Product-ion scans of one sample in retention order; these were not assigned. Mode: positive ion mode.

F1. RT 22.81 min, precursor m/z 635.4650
"Ion m/z","I(rel)"
"635.4650","100.0"
"226.9525","17.9"
"633.4551","6.9"
"90.9764","6.0"
"633.5048","5.9"
"357.2413","5.0"
"633.5388","4.9"

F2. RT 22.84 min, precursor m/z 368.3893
"Ion m/z","I(rel)"
"368.3900","100.0"
"312.3254","2.8"

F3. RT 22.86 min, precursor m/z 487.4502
"Ion m/z","I(rel)"
"487.4491","100.0"
"485.4337","23.2"
"120.0577","10.2"
"485.3592","8.0"
"485.3928","7.7"

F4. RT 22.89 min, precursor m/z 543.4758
"Ion m/z","I(rel)"
"543.4750","100.0"
"541.4593","12.3"

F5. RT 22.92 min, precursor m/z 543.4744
"Ion m/z","I(rel)"
"543.4751","100.0"
"541.4601","11.2"

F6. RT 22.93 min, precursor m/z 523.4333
"Ion m/z","I(rel)"
"523.4341","100.0"
"267.1943","14.2"
"521.4544","6.2"
"123.0427","2.4"
"268.1970","2.4"

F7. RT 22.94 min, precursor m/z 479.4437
"Ion m/z","I(rel)"
"479.4435","100.0"
"477.4279","13.7"
"477.3916","5.9"

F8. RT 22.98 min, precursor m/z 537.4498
"Ion m/z","I(rel)"
"537.4498","100.0"
"281.2098","63.0"
"282.2131","9.9"

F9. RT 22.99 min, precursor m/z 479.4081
"Ion m/z","I(rel)"
"479.4079","100.0"
"195.1360","33.6"
"196.1392","2.9"
"477.4281","2.2"

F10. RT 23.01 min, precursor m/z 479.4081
"Ion m/z","I(rel)"
"479.4083","100.0"
"195.1364","36.7"
"196.1400","4.0"

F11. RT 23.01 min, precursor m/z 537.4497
"Ion m/z","I(rel)"
"537.4492","100.0"
"281.2094","25.8"
"282.2135","4.1"

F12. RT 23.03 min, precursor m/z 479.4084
"Ion m/z","I(rel)"
"479.4077","100.0"
"195.1362","40.8"
"196.1392","4.7"

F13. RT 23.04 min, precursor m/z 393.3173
"Ion m/z","I(rel)"
"324.2465","100.0"
"393.3168","60.1"
"325.2508","21.9"
"323.2378","6.4"
"326.2501","5.9"

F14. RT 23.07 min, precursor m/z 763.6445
"Ion m/z","I(rel)"
"393.3170","100.0"
"394.3205","24.7"
"324.2463","19.4"
"395.3177","5.1"
"325.2502","4.4"

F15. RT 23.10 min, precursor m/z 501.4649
"Ion m/z","I(rel)"
"501.4647","100.0"
"499.4482","21.9"
"499.4128","2.2"
"130.1602","1.9"

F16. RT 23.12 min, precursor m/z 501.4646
"Ion m/z","I(rel)"
"501.4648","100.0"
"499.4496","21.1"
"130.1602","1.7"
"226.9518","1.6"

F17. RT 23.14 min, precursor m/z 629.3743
"Ion m/z","I(rel)"
"629.3737","100.0"
"559.4342","12.8"
"560.4379","6.9"
"627.5320","5.3"
"90.9769","1.9"
"627.4952","1.7"
"571.5063","1.1"

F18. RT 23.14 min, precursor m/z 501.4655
"Ion m/z","I(rel)"
"501.4651","100.0"
"499.4501","17.7"

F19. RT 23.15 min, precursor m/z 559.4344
"Ion m/z","I(rel)"
"557.4913","100.0"
"559.4346","76.2"
"293.1264","21.6"
"557.4531","4.8"
"501.4652","4.6"
"294.1294","4.3"

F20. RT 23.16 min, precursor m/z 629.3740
"Ion m/z","I(rel)"
"629.3735","100.0"
"559.4338","21.9"
"560.4376","11.7"
"627.5324","4.7"
"561.4405","2.9"
"90.9768","2.9"
"627.4933","1.8"
"571.5033","1.2"

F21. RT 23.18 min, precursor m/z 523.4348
"Ion m/z","I(rel)"
"267.1938","100.0"
"523.4340","39.0"
"268.1970","12.0"

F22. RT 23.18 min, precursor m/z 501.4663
"Ion m/z","I(rel)"
"501.4642","100.0"
"499.4494","22.9"

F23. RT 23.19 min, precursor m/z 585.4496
"Ion m/z","I(rel)"
"585.4495","100.0"
"583.5045","4.5"

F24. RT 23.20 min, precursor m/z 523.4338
"Ion m/z","I(rel)"
"267.1940","100.0"
"523.4341","33.4"
"268.1970","14.4"

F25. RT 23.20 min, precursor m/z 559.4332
"Ion m/z","I(rel)"
"557.4918","100.0"
"559.4344","87.7"
"293.1265","86.2"
"311.1380","15.4"
"294.1301","14.3"
"275.1164","10.2"
"557.4527","5.6"
"501.4687","5.4"
"124.0878","5.2"

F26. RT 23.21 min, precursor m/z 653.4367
"Ion m/z","I(rel)"
"585.4495","100.0"
"586.4534","37.7"
"594.3666","10.0"
"587.4549","9.8"
"90.9772","9.2"
"595.3729","4.8"

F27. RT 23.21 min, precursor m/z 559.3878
"Ion m/z","I(rel)"
"293.1269","100.0"
"557.4905","85.5"
"559.3874","73.4"
"294.1299","21.8"
"311.1376","14.0"
"275.1156","13.5"
"389.2082","5.0"
"557.4530","4.3"

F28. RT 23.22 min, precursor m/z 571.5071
"Ion m/z","I(rel)"
"571.5060","100.0"
"569.4905","16.3"

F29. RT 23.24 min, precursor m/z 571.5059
"Ion m/z","I(rel)"
"571.5059","100.0"
"569.4907","11.9"
"569.4552","2.0"

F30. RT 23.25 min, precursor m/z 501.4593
"Ion m/z","I(rel)"
"501.4651","100.0"
"499.4496","16.7"

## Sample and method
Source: Pseudo-nitzschia multistriata
Acquired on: Bruker Daltonics maXis series
Study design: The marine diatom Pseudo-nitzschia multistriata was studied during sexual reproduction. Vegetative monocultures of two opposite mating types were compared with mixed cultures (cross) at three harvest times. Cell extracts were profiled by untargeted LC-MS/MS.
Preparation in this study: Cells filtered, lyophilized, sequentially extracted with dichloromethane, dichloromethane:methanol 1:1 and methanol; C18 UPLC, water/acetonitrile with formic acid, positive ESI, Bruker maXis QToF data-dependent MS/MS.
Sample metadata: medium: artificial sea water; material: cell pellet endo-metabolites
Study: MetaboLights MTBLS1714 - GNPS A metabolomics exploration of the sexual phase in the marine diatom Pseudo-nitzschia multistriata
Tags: GNPS Metabolomics MetaboLights
MassIVE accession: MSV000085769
